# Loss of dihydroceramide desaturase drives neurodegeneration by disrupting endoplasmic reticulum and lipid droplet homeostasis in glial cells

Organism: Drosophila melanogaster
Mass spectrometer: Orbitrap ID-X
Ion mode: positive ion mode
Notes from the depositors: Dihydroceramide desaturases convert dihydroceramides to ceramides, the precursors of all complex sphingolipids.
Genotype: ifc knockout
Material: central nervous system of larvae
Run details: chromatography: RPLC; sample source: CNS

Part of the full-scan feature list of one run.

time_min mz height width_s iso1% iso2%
0.26 225.207 2.3e6 19 11 -
0.26 208.181 5.8e5 9 11 -
0.35 259.168 1.1e6 2 14 35
0.35 226.191 4.9e5 6 12 -
0.36 253.239 9.8e5 14 16 -
0.73 352.935 8.5e5 60 - -
0.90 550.881 5.3e5 58 - -
0.90 374.917 3.8e5 59 - -
0.90 726.845 3.7e5 58 - -
0.98 572.863 4.1e5 59 - -
1.21 608.089 3.9e5 4 21 4
1.24 664.116 1.4e6 4 25 4
1.24 529.385 3.8e5 4 32 5
1.24 485.358 1.0e7 4 29 4
1.24 243.183 3.1e6 4 28 -
1.24 441.332 1.1e6 4 25 4
1.24 221.170 6.1e5 4 29 -
1.26 348.070 1.2e6 3 12 -
1.26 521.335 1.7e6 3 27 29
1.26 424.755 4.3e5 3 46 -
1.26 768.537 4.0e5 3 46 -
1.26 428.037 4.0e5 3 13 -
1.27 384.772 4.2e6 3 46 -
1.27 308.091 1.1e6 3 12 5
1.28 499.374 1.7e6 3 31 5
1.28 258.110 1.3e6 2 8 -
1.28 250.191 6.6e5 3 29 -
1.28 535.351 4.3e5 3 32 31
1.28 349.118 4.3e5 2 14 -
1.29 276.217 4.8e5 4 16 -
1.29 330.073 5.7e5 3 10 4
1.30 485.064 9.0e5 3 12 -
1.30 262.907 6.6e5 3 - -
1.30 382.866 3.8e5 3 - -
1.31 204.123 3.5e6 4 10 -
1.31 246.206 1.1e6 4 14 -
1.31 346.222 9.3e5 4 19 -
1.31 284.889 7.6e5 4 - -
1.31 220.935 4.7e5 5 - -
1.31 404.848 4.0e5 3 - -
1.31 202.180 2.2e7 4 1 1
1.31 302.196 3.3e6 4 15 -
1.31 203.183 2.9e6 4 5 -
1.31 423.064 1.5e6 3 13 30
1.31 456.720 1.3e6 3 - -
1.31 256.821 9.8e5 2 - -
1.31 396.764 9.6e5 3 - -
1.31 458.717 8.7e5 3 - -
1.31 432.694 7.4e5 2 - -
1.31 572.637 7.2e5 2 - -
1.31 254.824 6.8e5 3 - -
1.31 342.847 6.3e5 3 - -
1.31 314.779 6.0e5 2 - -
1.31 490.652 5.8e5 2 - -
1.31 224.886 5.6e5 3 - -
1.31 372.738 5.3e5 3 - -
1.31 538.981 4.8e5 3 - -
1.31 630.596 4.5e5 2 - -
1.31 424.785 4.4e5 3 - -
1.31 374.735 4.2e5 3 - -
1.31 598.661 3.8e5 3 - -
1.31 540.978 3.7e5 3 - -
1.31 548.611 3.7e5 2 - -
1.31 634.590 3.7e5 2 - -
1.32 365.105 1.0e7 5 13 2
1.32 222.889 1.6e6 4 - -
1.32 280.847 1.3e6 3 - -
1.32 398.761 1.3e6 3 - -
1.32 216.196 1.0e6 5 12 -
1.32 338.806 9.7e5 3 - -
1.32 340.803 9.6e5 3 - -
1.32 514.679 9.0e5 3 - -
1.32 454.723 8.4e5 3 - -
1.32 516.676 8.1e5 2 - -
1.32 282.844 7.9e5 3 - -
1.32 430.696 7.2e5 2 - -
1.32 422.788 7.0e5 3 - -
1.32 288.860 7.0e5 3 - -
1.32 400.758 6.9e5 3 - -
1.32 574.634 6.7e5 2 - -
1.32 364.829 6.4e5 4 - -
1.32 242.917 5.5e5 4 - -
1.32 488.655 5.5e5 2 - -
1.32 480.747 5.5e5 3 - -
1.32 482.744 5.3e5 3 - -
1.32 632.593 5.2e5 2 - -
1.32 512.682 4.9e5 2 - -
1.32 306.871 4.8e5 4 - -
1.32 258.818 4.8e5 3 - -
1.32 434.691 4.1e5 2 - -
1.32 576.631 4.1e5 2 - -
1.32 492.649 4.0e5 2 - -
1.32 540.702 3.9e5 3 - -
1.32 690.551 3.8e5 2 - -
1.33 302.829 9.8e5 4 - -
1.33 304.826 5.7e5 4 - -
1.33 360.238 4.8e5 7 27 -
1.33 382.767 3.7e5 3 - -
1.33 440.725 3.7e5 2 - -
1.33 206.894 7.1e5 3 - -
1.33 392.796 6.4e5 3 - -
1.33 214.006 5.4e5 4 - -
1.33 460.783 5.4e5 3 - -
1.33 390.799 5.1e5 3 - -
1.33 208.891 5.0e5 3 - -
1.33 586.729 4.5e5 3 - -
1.33 518.742 4.4e5 3 - -
1.33 450.754 4.3e5 2 - -
1.33 458.786 4.1e5 3 - -
1.34 216.923 4.8e6 4 2 31
1.34 244.871 1.2e6 4 - -
1.34 400.827 9.8e5 3 - -
1.34 402.824 9.7e5 3 - -
1.34 480.841 7.2e5 3 - -
1.34 468.815 7.0e5 3 - -
1.34 470.812 6.6e5 3 - -
1.34 528.770 5.7e5 3 - -
1.34 596.758 5.4e5 3 - -
1.34 526.773 5.1e5 3 - -
1.34 594.761 4.7e5 3 - -
1.34 246.868 4.4e5 4 - -
1.34 664.745 4.2e5 3 - -
1.34 654.716 3.8e5 2 - -
1.34 242.001 3.8e5 3 - -
1.34 219.083 1.8e6 3 - -
1.34 410.856 1.5e6 3 - -
1.34 352.898 1.4e6 4 - -
1.34 478.844 1.0e6 3 - -
1.34 546.831 1.0e6 3 7 69
1.34 412.853 9.9e5 3 - -
1.34 538.799 7.3e5 3 - -
1.34 536.802 7.3e5 3 - -
1.34 342.869 6.9e5 3 - -
1.34 604.790 6.6e5 3 - -
1.34 606.787 6.3e5 3 - -
1.34 672.777 4.5e5 3 - -
1.34 344.866 4.2e5 3 - -
1.35 420.885 2.1e6 3 6 33
1.35 614.818 9.1e5 3 9 62
1.35 312.858 7.9e5 4 - -
1.35 682.806 6.3e5 3 - -
1.35 354.895 4.9e5 3 - -
1.35 674.774 4.8e5 3 - -
1.35 613.341 4.2e5 4 33 -
1.35 750.793 4.1e5 3 - -
1.35 740.765 3.9e5 3 - -
1.35 679.512 3.9e5 4 40 -
1.36 226.951 6.4e6 4 4 2
1.36 272.186 3.1e6 5 14 -
1.36 430.914 2.1e6 3 6 -
1.36 488.872 1.6e6 3 7 30
1.36 362.926 1.3e6 3 7 -
1.36 556.860 1.3e6 3 7 30
1.36 498.901 1.2e6 3 8 -
1.36 624.847 9.4e5 3 11 28
1.36 566.889 8.9e5 3 9 -
1.36 322.887 7.2e5 4 - -
1.36 692.835 6.7e5 3 - -
1.36 254.899 6.6e5 4 - -
1.36 232.917 4.0e5 5 - -
1.36 448.833 3.9e5 3 - -
1.36 516.820 3.9e5 3 - -
1.36 760.822 3.9e5 3 - -
1.36 525.288 6.8e5 5 23 -
1.36 634.876 6.0e5 3 - -
1.36 569.314 5.3e5 4 - -
1.36 319.136 4.4e5 4 - -
1.37 275.110 5.0e5 4 13 -
1.38 393.210 8.8e5 4 16 -
1.38 481.262 7.2e5 5 20 -
1.38 437.236 6.7e5 5 23 -
1.38 316.212 1.6e7 6 18 1
1.38 349.183 1.6e6 4 15 -
1.38 476.307 6.2e5 6 25 -
1.38 564.359 5.0e5 5 24 -
1.39 520.333 6.0e5 5 26 -
1.39 432.280 5.9e5 5 19 -
1.39 350.196 3.8e5 4 21 -
1.40 305.157 5.3e6 4 13 1
1.40 344.228 5.6e5 5 16 -
1.40 388.254 4.9e5 5 19 -
1.40 261.131 1.7e7 4 10 1
1.40 365.157 1.1e6 6 15 8
1.40 409.183 5.8e5 6 17 9
1.40 453.210 5.6e5 6 17 -
1.40 497.236 4.5e5 6 25 -
1.40 541.262 3.7e5 7 27 7
1.41 217.105 3.0e7 4 9 1
1.41 239.149 3.3e6 5 11 -
1.41 321.131 2.0e6 6 12 7
1.41 283.175 1.1e6 5 10 -
1.41 300.202 5.7e5 4 14 -
1.41 233.079 6.3e6 6 8 7
1.41 277.105 4.3e6 6 11 7
1.41 240.181 4.3e5 7 10 -
1.46 384.772 7.5e5 3 43 -
1.50 391.780 1.2e6 6 46 -
1.50 305.136 5.6e5 6 15 7
1.50 289.162 5.1e5 6 14 -
1.51 330.228 2.0e6 6 18 2
1.51 231.099 1.7e6 6 9 7
1.51 228.232 1.1e6 7 - -
1.51 555.364 5.4e5 6 - -
1.51 782.552 4.5e5 5 45 13
1.52 348.210 7.7e5 7 18 7
1.52 599.390 5.7e6 6 35 7
1.52 215.125 4.8e6 7 - -
1.52 284.207 4.4e5 11 14 -
1.53 300.199 7.3e5 6 - -
1.53 526.361 1.7e6 7 66 -
1.54 216.129 5.0e5 7 9 -
1.55 416.228 3.7e5 6 24 -
1.61 223.090 1.3e6 6 11 4
1.62 327.073 1.6e6 3 17 8
1.62 419.775 6.5e5 4 48 -
1.63 613.406 2.1e6 3 35 7
1.63 273.167 1.1e6 4 14 -
1.63 414.249 5.0e5 3 20 -
1.64 334.238 1.2e6 3 20 2
1.64 533.369 8.7e5 5 69 -
1.64 441.788 4.8e6 5 52 -
1.65 882.568 2.3e6 5 50 15
1.69 430.243 1.4e7 4 24 3
1.74 292.212 4.2e5 4 17 -
1.77 273.102 8.9e5 4 20 2
1.87 205.079 1.8e7 5 12 5
1.87 471.073 4.6e6 5 23 52
1.88 267.001 6.7e5 6 14 45
1.88 310.026 4.1e5 6 16 5
1.90 308.028 9.0e5 6 13 -
1.90 636.432 6.8e5 7 37 9
1.91 221.074 3.8e5 4 13 4
1.92 592.405 1.6e6 8 33 6
1.92 448.796 5.7e5 4 54 -
1.94 548.379 2.2e6 7 30 6
1.94 576.411 7.2e5 7 32 -
1.95 504.353 2.6e6 4 28 5
1.95 532.384 1.5e6 4 31 -
1.97 488.358 1.9e6 4 28 4
1.97 460.327 1.4e6 4 27 4
1.97 444.332 6.5e5 8 25 -
1.99 415.212 5.0e5 4 26 4
1.99 460.269 1.2e6 4 27 4
2.00 713.422 2.7e6 4 40 10
2.02 583.377 1.9e6 9 67 -
2.04 296.118 1.4e6 4 21 2
2.05 219.095 1.1e6 5 12 4
2.05 246.243 1.0e6 4 14 -
2.05 281.111 7.0e5 6 18 5
2.05 228.232 4.2e5 4 15 -
2.06 299.121 8.5e5 6 19 2
2.16 474.285 3.9e5 4 27 -
2.17 460.269 6.6e7 5 29 5
2.17 415.211 3.2e7 4 27 4
2.17 432.238 5.9e6 4 27 4
2.17 488.301 5.3e6 5 30 5
2.17 458.254 1.9e6 4 24 18
2.17 346.222 7.0e5 4 16 -
2.17 281.138 6.7e5 4 16 -
2.17 397.201 3.9e5 4 31 -
2.17 502.316 1.2e7 5 32 5
2.17 516.332 3.8e6 5 33 7
2.17 459.249 1.1e6 5 30 9
2.17 473.264 4.9e5 5 31 5
2.18 270.316 5.0e5 5 20 -
2.24 250.119 8.7e5 3 12 -
2.27 551.298 8.3e5 4 28 5
2.28 640.382 7.3e5 4 33 8
2.28 617.306 3.9e5 4 35 6
2.29 595.324 3.0e6 4 32 6
2.29 612.351 8.0e5 5 32 7
2.29 700.403 5.8e6 4 36 9
2.29 744.429 5.2e6 4 39 10
2.29 639.350 4.1e6 4 33 7
2.29 656.377 4.0e6 4 33 7
2.29 788.456 3.2e6 4 38 10
2.29 683.377 2.4e6 5 35 9
2.29 832.482 1.3e6 4 41 12
2.29 684.408 9.3e5 4 35 8
2.29 728.435 8.3e5 4 37 9
2.29 876.508 5.5e5 4 45 14
2.30 727.403 1.2e6 4 38 10
2.30 772.461 5.3e5 5 40 10
2.30 771.429 4.6e5 5 41 12
2.33 432.251 2.0e6 4 22 3
2.33 387.193 1.2e6 4 20 2
2.34 474.298 5.2e5 4 25 -
2.34 488.314 4.2e5 4 30 4
2.39 502.316 6.0e5 6 31 5
2.43 304.300 9.9e5 5 22 2
2.61 996.600 6.8e5 6 56 19
2.62 498.804 1.2e6 6 58 -
2.63 245.111 8.8e5 5 15 4
2.72 256.300 5.1e5 5 18 -
2.84 298.347 1.1e6 5 23 2
2.86 484.306 4.1e5 5 29 5
2.86 442.259 3.9e5 5 30 4
2.89 478.322 7.2e5 5 36 6
2.91 478.236 8.3e5 5 27 31
2.91 433.178 5.0e5 5 26 31
2.91 520.283 4.7e5 5 30 32
3.06 722.469 4.3e5 5 40 11
3.06 495.340 3.9e5 5 59 -
3.08 398.327 4.7e5 6 27 3
3.09 678.442 7.7e5 4 37 9
3.11 473.327 5.9e5 5 54 -
3.11 928.620 8.1e5 5 49 17
3.12 634.416 1.1e6 5 35 8
3.14 567.364 5.8e5 5 31 8
3.15 884.594 2.1e6 5 48 15
3.16 590.390 1.5e6 5 34 7
3.16 618.421 4.0e5 5 36 7
3.16 451.314 3.7e5 5 48 -
3.19 840.568 4.7e6 5 48 14
3.19 546.364 2.1e6 5 31 6
3.19 574.395 7.2e5 4 35 6
3.23 502.338 1.8e6 5 27 5
3.24 530.369 1.2e6 5 31 6
3.24 796.542 8.6e6 5 44 12
3.24 824.573 7.3e5 4 48 12
3.26 458.311 9.7e5 5 28 -
3.26 486.343 1.8e6 5 28 5
3.28 780.547 1.3e6 5 43 12
3.29 752.515 1.4e7 5 43 11
3.29 726.845 4.5e5 268 - -
3.30 442.316 1.5e6 5 27 4
3.30 414.285 4.3e5 5 25 -
3.32 398.290 5.9e5 5 31 3
3.33 708.489 2.3e7 5 41 10
3.33 736.521 2.2e6 5 44 11
3.33 729.419 5.0e5 5 37 7
3.35 332.331 8.0e5 6 25 -
3.37 685.392 6.4e5 5 - -
3.38 665.466 1.2e7 6 - -
3.38 692.494 3.3e6 5 41 -
3.38 748.827 3.8e5 509 - -
3.40 664.463 3.3e7 6 - -
3.40 666.469 3.0e6 6 17 3
3.40 669.418 4.3e5 6 39 -
3.44 641.366 9.3e5 4 37 5
3.44 620.437 4.5e7 6 36 8
3.44 648.468 5.9e6 5 38 8
3.44 625.392 7.8e5 5 32 9
3.49 576.410 5.0e7 5 34 7
3.49 604.442 8.7e6 5 36 7
3.49 597.340 1.1e6 5 - -
3.49 581.366 8.5e5 5 38 8
3.49 559.384 5.2e5 5 32 8
3.50 598.343 3.8e5 5 11 -
3.55 532.384 5.4e7 6 30 6
3.55 560.416 1.2e7 5 34 7
3.55 515.358 1.1e6 5 28 5
3.55 537.340 1.0e6 5 32 7
3.55 553.314 8.9e5 5 32 6
3.61 488.358 4.8e7 5 29 5
3.61 516.389 2.2e7 5 32 5
3.61 471.332 2.5e6 5 26 4
3.61 493.314 2.1e6 5 27 5
3.61 558.437 9.0e5 5 29 -
3.61 509.288 6.6e5 5 25 8
3.61 544.421 4.6e5 5 31 -
3.67 427.306 4.4e6 5 26 4
3.67 444.332 2.9e7 5 27 4
3.67 472.363 2.8e7 5 29 4
3.67 514.410 1.2e6 5 32 4
3.67 449.287 1.0e6 5 31 4
3.67 500.395 6.0e5 5 34 5
3.72 383.279 3.9e6 5 24 3
3.72 428.337 1.6e7 5 27 4
3.72 400.306 1.1e7 5 24 3
3.72 470.384 1.4e6 5 31 -
3.72 271.154 6.3e5 5 15 -
3.72 355.284 4.4e5 9 18 -
3.72 484.400 3.8e5 5 33 -
3.73 456.368 6.9e5 5 28 5
3.73 405.261 6.0e5 5 25 4
3.74 418.353 8.8e5 8 25 -
3.77 330.337 4.1e5 7 - -
3.78 384.311 4.0e6 5 24 3
3.78 356.280 2.5e6 5 21 2
3.78 227.128 4.1e5 5 14 -
3.79 640.393 7.7e5 9 76 -
3.79 426.358 4.3e5 5 27 -
3.89 284.331 1.1e6 8 - -
3.92 326.378 5.1e5 7 23 3
4.15 418.353 7.7e5 6 26 3
4.54 454.293 7.2e5 6 23 3
4.86 377.236 7.0e5 6 21 4
4.91 602.351 7.8e5 7 38 8
4.91 644.398 5.0e5 6 40 9
4.96 480.309 5.8e5 6 25 4
5.20 412.379 5.0e5 7 28 3
5.61 358.368 8.4e6 8 24 3
5.61 462.379 6.6e5 6 25 4
5.79 312.363 7.7e5 10 23 -
6.00 618.379 5.1e6 8 41 10
6.01 632.395 2.0e6 7 - -
6.02 548.301 7.8e5 7 36 7
6.02 576.332 3.5e6 8 39 8
6.02 531.274 2.2e6 7 39 7
